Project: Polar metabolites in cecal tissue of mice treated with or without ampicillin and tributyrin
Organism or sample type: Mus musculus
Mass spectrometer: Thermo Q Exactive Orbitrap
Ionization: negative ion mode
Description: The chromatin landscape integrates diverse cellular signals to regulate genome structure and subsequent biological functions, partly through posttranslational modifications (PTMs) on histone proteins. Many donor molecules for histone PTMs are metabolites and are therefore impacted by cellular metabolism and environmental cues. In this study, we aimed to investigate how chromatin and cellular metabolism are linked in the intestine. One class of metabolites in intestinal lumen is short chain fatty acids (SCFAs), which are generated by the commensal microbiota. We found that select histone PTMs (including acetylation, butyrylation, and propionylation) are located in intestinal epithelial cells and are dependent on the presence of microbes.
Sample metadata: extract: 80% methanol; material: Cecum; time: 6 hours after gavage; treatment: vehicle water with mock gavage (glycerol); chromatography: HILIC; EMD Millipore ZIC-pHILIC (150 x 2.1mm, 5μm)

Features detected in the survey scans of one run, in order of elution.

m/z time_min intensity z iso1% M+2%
688.173 14.72 3.8e5 1 25 -
556.094 14.72 1.9e5 1 20 -
753.086 14.72 9.3e4 1 34 -
569.098 14.72 9.1e4 1 16 -
542.113 14.72 6.4e4 - - -
450.030 14.72 5.7e4 - - -
72.999 14.74 1.4e5 - - -
105.019 14.74 1.3e5 - - -
390.081 14.74 8.8e4 - - -
196.029 14.74 8.2e4 - - -
382.550 14.74 5.3e4 - - -
521.080 14.75 1.3e5 - - -
521.151 14.75 6.5e4 - - -
189.004 14.77 1.4e5 - - -
341.109 14.77 9.0e4 - - -
108.043 14.77 7.9e4 - - -
372.052 14.77 7.8e4 - - -
72.009 14.77 6.2e4 - - -
766.109 14.78 2.1e5 1 29 9
701.105 14.78 1.0e5 1 26 7
387.115 14.80 1.4e5 - - -
73.000 14.84 1.5e5 - - -
249.055 14.84 8.3e4 - - -
365.036 14.84 5.4e4 - - -
715.102 14.84 1.7e5 1 26 6
530.074 14.84 1.3e5 1 17 5
731.075 14.84 7.7e4 1 27 17
367.052 14.87 3.3e5 1 15 -
146.046 14.87 1.5e5 - - -
371.083 14.87 6.1e4 - - -
525.127 14.87 4.4e4 1 22 -
375.038 14.90 1.9e5 1 17 -
190.036 14.90 1.6e5 - - -
385.062 14.90 1.6e5 - - -
379.069 14.90 1.4e5 1 13 -
102.020 14.90 8.8e4 - - -
200.025 14.90 7.4e4 - - -
393.048 14.90 6.0e4 - - -
374.041 14.90 4.9e4 - - -
378.073 14.90 4.2e4 - - -
544.070 14.90 8.2e4 1 27 -
201.021 14.93 2.8e5 1 8 -
358.047 14.93 2.7e5 - - -
351.057 14.93 2.5e5 1 17 -
126.031 14.93 2.2e5 - - -
112.988 14.93 1.7e5 - - -
278.999 14.93 1.2e5 - - -
174.949 14.93 4.3e4 - - -
675.123 14.94 1.4e5 1 25 8
521.133 14.94 6.1e4 - - -
691.097 14.94 5.5e4 1 27 -
203.068 14.96 5.0e4 - - -
481.101 14.97 4.5e4 - - -
671.157 14.97 4.3e4 1 22 -
59.014 14.99 1.9e5 - - -
118.051 14.99 1.5e5 - - -
613.161 15.00 1.5e5 1 30 11
635.144 15.00 1.1e5 1 25 9
836.207 15.00 7.9e4 1 27 10
490.095 15.00 5.7e4 1 21 -
651.117 15.00 4.8e4 1 29 -
274.105 15.03 9.2e4 - - -
796.228 15.03 9.2e4 1 35 16
665.175 15.03 5.2e4 1 23 -
128.010 15.06 4.2e5 - - -
307.115 15.06 6.0e4 - - -
328.059 15.06 4.2e4 - - -
489.143 15.06 7.9e4 1 18 4
529.122 15.06 6.6e4 1 18 -
625.161 15.06 4.7e4 1 25 11
111.009 15.09 2.5e5 - - -
324.094 15.09 1.7e5 1 15 -
421.080 15.09 1.1e5 1 29 -
594.197 15.10 4.4e4 1 15 -
122.985 15.12 8.4e4 - - -
320.044 15.12 5.5e4 - - -
480.184 15.13 4.3e4 1 21 -
125.900 15.15 4.3e4 - - -
338.073 15.18 6.8e4 - - -
173.046 15.18 4.4e4 - - -
695.245 15.19 5.0e4 1 25 -
218.067 15.22 1.9e5 - - -
166.018 15.22 6.8e4 - - -
151.040 15.22 4.9e4 - - -
182.059 15.22 4.4e4 - - -
659.232 15.22 7.8e4 1 23 7
441.106 15.22 5.7e4 - - -
128.010 15.25 4.5e5 - - -
111.009 15.25 3.9e5 - - -
231.062 15.25 1.9e5 - - -
73.030 15.25 1.6e5 - - -
146.103 15.25 1.5e5 - - -
329.112 15.25 1.4e5 - - -
73.000 15.25 1.4e5 - - -
154.028 15.25 5.4e4 - - -
152.060 15.28 2.4e5 - - -
131.035 15.28 2.4e5 - - -
304.115 15.28 1.8e5 - - -
395.064 15.28 1.4e5 - - -
334.126 15.28 1.2e5 - - -
236.023 15.28 9.6e4 - - -
278.088 15.28 8.7e4 - - -
258.038 15.28 7.7e4 - - -
196.000 15.28 7.2e4 - - -
152.002 15.28 5.7e4 - - -
166.054 15.28 5.2e4 - - -
294.993 15.28 4.5e4 - - -
147.043 15.31 3.6e5 - - -
247.094 15.31 1.9e5 - - -
145.051 15.31 1.4e5 - - -
177.041 15.31 7.3e4 - - -
92.007 15.31 4.9e4 - - -
308.098 15.31 4.5e4 - - -
316.084 15.31 4.4e4 - - -
144.067 15.34 7.5e4 - - -
168.028 15.34 5.9e4 - - -
334.095 15.34 5.4e4 - - -
232.083 15.34 5.1e4 - - -
144.007 15.34 4.4e4 - - -
315.081 15.37 3.4e5 - - -
73.000 15.37 2.3e5 - - -
145.987 15.37 1.6e5 - - -
261.073 15.37 1.6e5 - - -
170.046 15.37 1.6e5 - - -
331.055 15.37 1.0e5 - - -
388.065 15.37 4.6e4 - - -
513.071 15.38 6.0e4 1 22 5
608.151 15.38 4.5e4 - - -
84.009 15.41 3.7e5 - - -
243.062 15.41 1.2e5 - - -
179.997 15.41 1.1e5 - - -
272.054 15.41 8.3e4 - - -
198.008 15.41 5.7e4 - - -
127.999 15.41 5.3e4 - - -
130.999 15.41 5.2e4 - - -
166.023 15.41 4.9e4 - - -
102.028 15.41 4.6e4 - - -
650.216 15.41 5.2e4 1 27 7
107.036 15.44 2.7e5 - - -
59.014 15.44 2.2e5 - - -
245.012 15.44 2.2e5 1 14 -
105.019 15.44 1.8e5 - - -
205.052 15.44 8.4e4 - - -
214.033 15.44 6.9e4 - - -
185.007 15.44 5.8e4 - - -
125.900 15.44 4.5e4 - - -
555.155 15.44 3.9e5 1 22 5
554.159 15.44 2.1e5 - - -
613.161 15.44 6.7e4 1 25 -
471.080 15.44 4.7e4 1 20 -
445.081 15.44 4.4e4 - - -
379.069 15.47 3.2e5 1 15 -
425.111 15.47 3.0e5 1 22 -
267.072 15.47 3.0e5 1 12 -
126.031 15.47 2.2e5 - - -
397.079 15.47 2.1e5 - - -
114.020 15.47 2.1e5 - - -
366.109 15.47 1.6e5 - - -
130.023 15.47 1.5e5 - - -
424.115 15.47 9.1e4 - - -
215.033 15.47 8.6e4 - - -
283.030 15.47 7.8e4 - - -
204.051 15.47 7.4e4 - - -
170.997 15.47 7.3e4 - - -
605.175 15.48 3.6e5 1 22 8
521.099 15.48 1.0e5 1 18 -
455.121 15.48 8.9e4 1 17 -
604.179 15.48 8.5e4 - - -
559.133 15.48 4.9e4 1 23 9
71.014 15.50 4.2e5 1 5 -
160.061 15.50 4.2e5 - - -
103.999 15.50 2.3e5 - - -
83.014 15.50 1.8e5 - - -
301.065 15.50 1.3e5 - - -
304.079 15.50 1.2e5 - - -
88.988 15.50 1.2e5 - - -
345.098 15.50 9.3e4 - - -
378.073 15.50 8.5e4 - - -
207.051 15.50 7.6e4 - - -
272.089 15.50 6.4e4 - - -
243.099 15.50 5.4e4 - - -
317.039 15.50 4.7e4 - - -
181.014 15.50 4.4e4 - - -
200.056 15.53 1.1e5 - - -
132.079 15.53 6.6e4 - - -
549.168 15.54 8.9e4 1 22 7
137.041 15.57 4.7e5 - - -
133.027 15.57 1.3e5 - - -
121.030 15.57 1.3e5 - - -
396.083 15.57 6.5e4 - - -
557.081 15.57 2.2e5 1 16 -
636.200 15.57 7.6e4 1 23 8
503.162 15.57 4.4e4 1 21 -
75.009 15.60 3.0e5 - - -
287.050 15.60 2.6e5 - - -
303.023 15.60 9.6e4 - - -
382.101 15.60 9.3e4 - - -
156.030 15.60 8.6e4 - - -
124.040 15.60 7.3e4 - - -
131.980 15.60 5.2e4 - - -
